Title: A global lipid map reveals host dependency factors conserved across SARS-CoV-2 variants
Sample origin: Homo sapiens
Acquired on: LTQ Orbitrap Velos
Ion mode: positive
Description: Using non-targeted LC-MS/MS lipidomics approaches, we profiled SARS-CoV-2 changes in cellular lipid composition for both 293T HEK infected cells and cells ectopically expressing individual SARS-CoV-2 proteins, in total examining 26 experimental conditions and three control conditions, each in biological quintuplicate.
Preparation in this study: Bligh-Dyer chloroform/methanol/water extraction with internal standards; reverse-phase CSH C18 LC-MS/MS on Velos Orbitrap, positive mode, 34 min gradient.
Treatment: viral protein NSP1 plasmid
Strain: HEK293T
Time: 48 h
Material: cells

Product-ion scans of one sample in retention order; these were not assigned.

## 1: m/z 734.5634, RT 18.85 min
Top: 184.0332. High: 185.0172. Mid: 186.0218. Low: 482.3741.

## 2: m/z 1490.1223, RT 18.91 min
Top: 758.5049,732.5248. Mid: 772.5562,746.5999,915.5209,1431.0487,941.5842.

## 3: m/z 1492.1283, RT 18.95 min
Top: 733.6091,759.6316,758.6389,732.5862,760.6230. High: 734.6296. Mid: 773.6256,747.6421,774.6405,746.6957,1433.1592,748.6086,942.7158,772.5058. Low: 917.6862,916.7021,757.6610,943.7926.

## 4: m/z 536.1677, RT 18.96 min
Top: 299.0633. High: 149.0457,281.0526,415.0388,344.9781,167.0564. Mid: 359.0303,223.0648,221.0855,239.0962,341.0196. Low: 225.0441,91.0578.

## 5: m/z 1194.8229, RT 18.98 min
Top: 840.9957,729.2276,731.5286,784.6414. High: 785.4178,675.4701,619.4003,897.4103,896.4393,563.3257. Mid: 727.7714,899.6305,787.5602,843.5843,839.1661,953.2620,786.1922. Low: 782.9840,842.2667,894.9714.

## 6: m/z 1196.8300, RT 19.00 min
Top: 564.2339,732.4224,563.2302,219.1755,620.2969,676.3596,733.4255. High: 565.2367,677.3623,619.2933,621.2996,675.3566,220.1790,901.6144,789.4868,788.4863,845.5508,731.4200,900.6099,844.5466. Mid: 415.1776,730.2993.

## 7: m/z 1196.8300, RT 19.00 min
Top: 786.2280,842.3147,730.2916,841.3334,785.2934,729.1614,732.4749,731.4048,787.2393,843.3373. High: 676.4236,898.4736,733.4509,897.6691,675.3981,899.3542,840.2518,620.3210. Mid: 784.3686,677.4213,788.4304,896.7928.

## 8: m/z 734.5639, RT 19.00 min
Top: 184.0027. High: 185.0270. Mid: 186.0399.

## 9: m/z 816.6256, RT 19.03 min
Top: 758.5386,631.5543. High: 757.5516. Mid: 675.5441,476.3765,756.6662,773.5147,560.4363,772.7168,770.5213. Low: 798.3741,799.6307,184.0755.

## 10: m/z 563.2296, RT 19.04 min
Top: 457.1524. High: 249.1044,397.1440,231.0691,159.0560,201.0704,149.0220,213.0717. Mid: 379.1287,171.0489,415.1651,189.0763,297.0758,219.0791,367.1569,349.1279,161.0282,457.7556. Low: 187.0825,307.1162,185.0665,545.2614.

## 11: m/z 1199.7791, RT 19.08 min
Top: 921.5659,922.5656. Mid: 899.4958,900.6027,788.2434,844.2095,733.3444,787.2279,843.1973,732.1497,845.2112,789.2494,731.1625,734.4330. Low: 786.2816,846.4504,901.4326,678.3345.

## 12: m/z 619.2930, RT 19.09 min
Top: 457.2128. High: 513.2721,205.1251. Mid: 397.1793,563.2697,249.0838,231.1149,453.2590,163.0864,305.1672,287.1792,379.1803,149.0316,171.0724,415.1917,201.0548,213.0665,159.0601,471.2896,435.2407. Low: 349.1649,269.2660.

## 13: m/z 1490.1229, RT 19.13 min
Top: 758.5483,732.5488,759.5815,733.5648. Mid: 746.5884,773.6018,747.6190,772.6190,1432.2063,941.6012,916.5677,942.6382. Low: 915.5287.

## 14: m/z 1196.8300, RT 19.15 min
Top: 564.2339,732.4214,676.3614,219.1761,620.2985,733.4328,563.2291. High: 565.2355,675.3535,621.3043,677.3683,789.4944,220.1801,788.4977,844.5598,619.2980,901.6243,731.4247,845.5607,730.3029. Mid: 133.0838,712.2857.

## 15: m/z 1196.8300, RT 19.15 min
Top: 786.2057,842.3291,787.2645,843.2858,730.2719,732.4229,731.3597,729.1935. High: 841.4155,785.3176,676.3876,899.1945,733.4172,898.3408,897.4365,840.6128,677.3837,784.5568,620.3300,675.3846. Mid: 564.2813,563.2360.

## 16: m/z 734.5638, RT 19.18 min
Top: 184.0293. High: 185.0238. Mid: 186.0168. Low: 478.3533.

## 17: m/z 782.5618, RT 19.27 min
Top: 146.9827,184.0745,598.4926,599.4958. High: 723.4889,722.4860,782.5634,576.5106,577.5139. Mid: 597.4894,147.9861. Low: 575.5066,148.9870.

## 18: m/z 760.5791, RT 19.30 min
Top: 184.0621. High: 185.0478. Mid: 186.0554. Low: 701.5955.

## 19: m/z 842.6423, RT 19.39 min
Top: 184.0745. High: 760.4907. Mid: 659.5062,146.9830. Low: 475.2182,237.9840,219.1762.

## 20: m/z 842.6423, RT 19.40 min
Top: 784.5865,783.5438. High: 760.5503,701.5553,657.5565. Mid: 558.2651,782.4819,184.0901,560.2574,659.5959,761.5311. Low: 810.6080,741.7143.

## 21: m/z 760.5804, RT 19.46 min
Top: 184.0745. High: 185.0781. Mid: 186.0789.

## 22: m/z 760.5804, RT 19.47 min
Top: 184.0287. High: 185.0529. Mid: 186.0424,701.5765,478.3445. Low: 506.2490,717.5534.

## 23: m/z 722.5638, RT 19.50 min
Top: 184.0746. High: 185.0782. Mid: 186.0790,722.5607.

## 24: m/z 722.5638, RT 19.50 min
Top: 184.0505. High: 185.0418. Mid: 598.4999,186.0428,705.4935.

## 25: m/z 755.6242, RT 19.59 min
Top: 183.9910. High: 696.4293,184.9891. Mid: 186.0872,695.4114,572.4359.

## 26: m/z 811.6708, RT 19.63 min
Top: 753.5507. High: 184.0085. Mid: 528.2803,185.0523,752.5979,185.9825,714.5939,529.2943,768.5670,463.3245,794.5480. Low: 725.4865,751.7271,769.4898,605.5325.

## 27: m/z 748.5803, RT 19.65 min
Top: 184.0310. High: 185.0195. Mid: 186.0432.

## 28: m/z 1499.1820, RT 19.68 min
Top: 746.5059,753.5823. Mid: 760.5268,767.4944,752.7651,936.5299,929.5498. Low: 1440.2384.

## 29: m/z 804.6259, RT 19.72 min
Top: 746.6227. High: 663.5244,619.5831,605.5427. Mid: 745.5952,761.4478,184.1066. Low: 787.7000,504.1220,739.5590.

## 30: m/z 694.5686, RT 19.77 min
Top: 184.0745. High: 185.0781. Mid: 186.0789.

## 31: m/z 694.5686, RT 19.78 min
Top: 184.0189. High: 185.0238. Mid: 186.0237.

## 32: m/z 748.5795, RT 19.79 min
Top: 364.2713,184.0346. High: 385.2648,185.0544. Mid: 730.5466,186.0750,624.5894. Low: 266.3225.

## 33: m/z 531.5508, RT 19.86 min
Top: 271.3139. High: 289.3246. Mid: 259.3138. Low: 105.0006.

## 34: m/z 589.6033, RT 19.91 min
Top: 513.5917,531.5569. High: 251.3134. Mid: 533.2411,570.8603,429.7921,135.0987,479.4599,436.4521,287.7744,534.2562,553.6157,557.1191. Low: 111.1121,327.2879,315.3322,451.5138,322.3525,497.8193,338.2854,465.2527.

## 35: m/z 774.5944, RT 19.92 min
Top: 184.0460,390.2731. High: 385.2605,185.0713. Mid: 756.5406,186.0565. Low: 650.5659.

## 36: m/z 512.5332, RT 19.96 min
Top: 270.3078,289.3245. High: 271.3138,288.3186,512.5380. Mid: 258.3073,242.2508,495.5333,494.5256.

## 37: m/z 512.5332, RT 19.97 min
Top: 495.5919. Mid: 483.6817,494.7058,270.3162,288.3520.

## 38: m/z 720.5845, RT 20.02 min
Top: 184.0746. High: 185.0781. Mid: 186.0790.

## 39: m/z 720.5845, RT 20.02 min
Top: 184.0704. High: 185.0771. Mid: 186.0836.

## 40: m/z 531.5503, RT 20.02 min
Top: 271.3145. High: 289.3247. Mid: 105.0010,184.0744,259.3148,518.7636,265.2761. Low: 109.0167,100.0014,488.6730,371.7800,289.2698,341.1384,145.9556.

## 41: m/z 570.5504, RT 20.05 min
Top: 272.2882. High: 225.1665,254.2674. Mid: 328.3040,496.5358,135.0725,149.0639,207.2012,570.5566,120.9859. Low: 158.2061,123.1291,137.1203,153.1660,151.1500,163.1429,172.1895.

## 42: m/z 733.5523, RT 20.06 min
Top: 164.0094,570.5508,592.5329. High: 120.9668,690.5103. Mid: 184.0744,448.2843,733.5529,145.9987. Low: 401.2085,272.2983,610.5429,225.2227.

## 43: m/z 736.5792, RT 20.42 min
Top: 184.0744. High: 185.0780. Mid: 186.0788.

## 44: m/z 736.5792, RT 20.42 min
Top: 184.0805. High: 185.0934. Mid: 186.0665.

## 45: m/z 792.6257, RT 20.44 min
Top: 651.5605,734.5877. Mid: 184.0281,733.5963,607.5833,774.6781. Low: 749.4418.

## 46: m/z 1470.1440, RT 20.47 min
Top: 735.5789,734.5900,736.5658. Mid: 749.5690,748.5424,750.5273,918.5973,1411.1316. Low: 919.6219,917.6909.

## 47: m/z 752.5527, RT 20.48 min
Top: 365.2300,364.2457,734.4704,388.2851,366.2206. High: 389.2794,391.2393,387.2873,390.2159,392.2718. Mid: 362.2637,709.4645,363.2712,361.3281,267.2500,266.3080. Low: 611.5768,693.5695.

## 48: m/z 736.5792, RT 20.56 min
Top: 184.0745. High: 185.0781. Mid: 186.0789.

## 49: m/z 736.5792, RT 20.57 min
Top: 184.0432. High: 185.0285. Mid: 186.0378.

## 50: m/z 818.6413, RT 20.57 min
Top: 184.0456,760.6672. High: 677.6163. Mid: 578.3988,759.7480. Low: 480.4420,633.6791.

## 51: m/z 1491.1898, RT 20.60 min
Top: 760.5902,943.7166,731.6198. High: 943.0889. Mid: 774.5886,730.6346. Low: 745.4868.

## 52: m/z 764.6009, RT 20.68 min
Top: 184.0745. High: 186.0789,185.0781. Mid: 187.0823.

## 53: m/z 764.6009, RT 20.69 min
Top: 184.0348,186.0458. High: 185.0250. Mid: 187.0704.

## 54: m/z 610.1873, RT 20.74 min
Top: 355.0721. High: 285.0115,299.0635,221.0857,239.0965. Mid: 149.0458,400.9872,418.9978,415.0393,281.0529,167.0565,91.0579,344.9787. Low: 225.0443.

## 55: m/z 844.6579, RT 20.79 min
Top: 786.5523,659.5553. Mid: 183.9970. Low: 703.6827.

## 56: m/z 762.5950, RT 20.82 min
Top: 184.0439. High: 185.0461. Mid: 378.2794,186.0534. Low: 385.3397.

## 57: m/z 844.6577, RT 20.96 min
Top: 659.5704,786.5848. Mid: 785.7024,784.5554. Low: 660.2527,787.3907,703.5174.

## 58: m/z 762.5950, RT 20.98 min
Top: 184.0744. High: 185.0780. Mid: 186.0788.

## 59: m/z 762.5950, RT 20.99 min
Top: 184.0429. High: 185.0490. Mid: 186.0462,719.5730. Low: 506.4326,718.5564.

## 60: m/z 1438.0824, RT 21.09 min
Top: 578.5297. High: 718.7447,579.4806,577.5563,717.9114. Mid: 719.3794,720.9244,716.9208,734.6138.

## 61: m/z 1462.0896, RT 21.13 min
Top: 744.5557,577.7343,603.4985. Mid: 1071.2589,1263.8313,600.5871. Low: 718.4833.

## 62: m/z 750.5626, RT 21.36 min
Top: 184.0743. High: 185.0779. Mid: 186.0787.

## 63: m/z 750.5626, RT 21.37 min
Top: 184.0178. High: 626.4994,663.3795. Mid: 184.9933,707.4991,392.3484,706.5920,364.2265,625.5822,186.1045. Low: 609.5671,732.4816,387.3475,359.3069.
